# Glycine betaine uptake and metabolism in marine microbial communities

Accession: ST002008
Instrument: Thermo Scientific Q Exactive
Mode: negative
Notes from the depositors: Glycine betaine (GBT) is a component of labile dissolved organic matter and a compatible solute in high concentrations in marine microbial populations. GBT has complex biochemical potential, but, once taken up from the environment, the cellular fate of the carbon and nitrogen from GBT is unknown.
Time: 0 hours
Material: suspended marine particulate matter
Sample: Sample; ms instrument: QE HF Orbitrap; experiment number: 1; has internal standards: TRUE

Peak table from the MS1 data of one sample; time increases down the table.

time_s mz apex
695 216.088 1.4e5
696 82.040 8.8e5
696 136.051 7.6e5
696 148.051 7.0e5
696 120.056 6.3e5
696 131.035 5.9e5
696 122.035 5.4e5
696 110.035 5.2e5
696 133.051 5.1e5
696 95.024 5.1e5
696 124.050 4.8e5
696 111.055 3.9e5
696 97.040 3.6e5
696 108.019 3.5e5
696 147.067 3.5e5
696 74.023 3.4e5
696 184.062 1.5e5
696 162.959 1.2e5
697 60.869 7.3e5
697 197.021 1.7e5
697 100.003 1.2e5
697 129.055 9.3e4
698 318.096 8.4e5
698 171.006 6.0e5
698 61.027 3.1e5
698 60.957 3.0e5
698 256.095 2.0e5
698 60.974 1.4e5
700 120.056 5.1e5
700 198.078 2.3e5
700 172.976 1.3e5
700 96.056 8.8e4
701 373.023 1.2e5
702 222.914 1.8e5
703 80.010 2.2e5
704 60.869 6.4e5
704 80.916 1.3e5
705 63.999 1.7e5
705 89.023 1.2e5
707 249.970 2.5e5
707 147.067 1.8e5
708 61.027 3.0e5
708 227.897 2.2e5
708 194.905 9.1e4
709 60.947 4.7e5
709 61.036 3.6e5
709 186.025 1.8e5
709 339.037 1.6e5
710 116.933 1.4e5
711 60.869 7.4e5
711 102.055 3.5e5
711 375.119 1.6e5
712 211.037 4.5e5
712 352.146 4.2e5
712 389.126 1.7e5
712 100.003 1.3e5
712 96.959 1.3e5
713 416.145 5.8e5
713 128.034 4.2e5
713 671.212 2.2e5
713 375.131 1.7e5
713 135.944 8.6e4
714 92.024 4.4e5
714 66.009 4.0e5
714 161.045 3.3e5
714 168.027 2.3e5
714 173.082 1.5e5
715 319.050 3.3e5
715 61.010 1.6e5
716 341.109 2.1e5
716 147.048 1.8e5
716 85.028 1.2e5
716 103.002 1.0e5
717 60.869 6.3e5
717 61.004 3.3e5
717 194.996 1.6e5
717 105.935 1.2e5
717 101.023 1.2e5
718 88.003 1.6e5
720 61.027 3.2e5
720 60.957 2.8e5
720 138.019 1.7e5
720 157.011 1.2e5
721 82.029 4.4e5
721 72.008 1.7e5
721 63.999 1.4e5
721 92.049 1.4e5
722 148.051 4.9e5
722 122.035 3.9e5
722 147.067 3.5e5
722 172.062 2.3e5
722 149.046 2.1e5
722 177.077 1.9e5
722 121.040 1.4e5
724 129.018 1.6e5
724 135.944 1.3e5
724 125.899 8.6e4
725 214.048 5.2e5
726 145.051 8.8e5
726 131.035 6.6e5
726 61.002 4.9e5
726 157.051 4.2e5
726 133.051 3.5e5
726 132.029 3.2e5
726 162.066 2.5e5
726 189.077 2.1e5
726 96.976 1.0e5
729 61.017 5.0e5
729 160.061 1.1e5
729 103.002 1.1e5
731 188.954 1.2e5
731 206.952 9.7e4
732 60.979 2.6e5
732 122.047 2.0e5
732 85.028 1.5e5
735 147.029 6.8e5
735 171.015 6.6e5
735 92.024 4.8e5
735 77.053 2.8e5
735 111.055 2.6e5
735 61.010 2.0e5
735 97.039 1.6e5
735 157.011 1.2e5
736 145.051 9.2e5
736 60.967 9.1e5
736 118.040 8.0e5
736 120.056 7.7e5
736 131.035 7.4e5
736 130.040 6.9e5
736 105.045 6.1e5
736 133.051 6.1e5
736 121.051 6.0e5
736 163.062 5.5e5
736 171.067 5.4e5
736 150.066 5.2e5
736 148.051 5.2e5
736 157.051 5.1e5
736 134.035 5.0e5
736 186.078 4.4e5
736 175.062 3.6e5
736 162.066 3.4e5
736 189.077 3.3e5
736 95.024 3.0e5
736 172.062 2.6e5
736 198.078 2.5e5
736 93.008 2.2e5
736 177.077 2.2e5
736 138.066 2.1e5
736 173.082 1.7e5
736 94.029 1.6e5
736 96.056 1.2e5
738 90.009 3.9e5
738 60.957 3.2e5
738 108.019 3.0e5
738 107.024 2.7e5
738 161.046 2.0e5
738 60.976 1.4e5
739 145.013 2.2e5
739 61.037 1.9e5
740 61.004 2.0e5
740 213.072 1.6e5
741 159.067 5.0e5
741 122.035 4.3e5
741 146.071 2.4e5
741 215.074 2.0e5
741 80.916 1.8e5
741 280.906 1.4e5
742 103.002 1.1e5
743 181.014 2.7e5
743 238.948 2.0e5
743 171.006 2.5e5
743 560.876 1.9e5
743 105.935 1.9e5
744 116.933 1.3e5
747 61.027 3.4e5
749 214.080 1.9e5
750 280.905 1.9e5
750 102.055 1.4e5
750 115.039 1.4e5
751 72.008 2.1e5
751 162.959 1.5e5
752 148.051 7.0e5
752 118.040 6.9e5
752 121.051 6.4e5
752 157.051 6.4e5
752 105.045 6.2e5
752 130.040 6.0e5
752 171.067 6.0e5
752 120.056 6.0e5
752 163.062 5.1e5
752 92.024 4.9e5
752 186.078 4.6e5
752 136.051 4.2e5
752 82.029 4.1e5
752 189.078 4.0e5
752 162.066 3.6e5
752 175.062 3.4e5
752 198.078 3.3e5
752 146.071 3.3e5
752 177.077 2.9e5
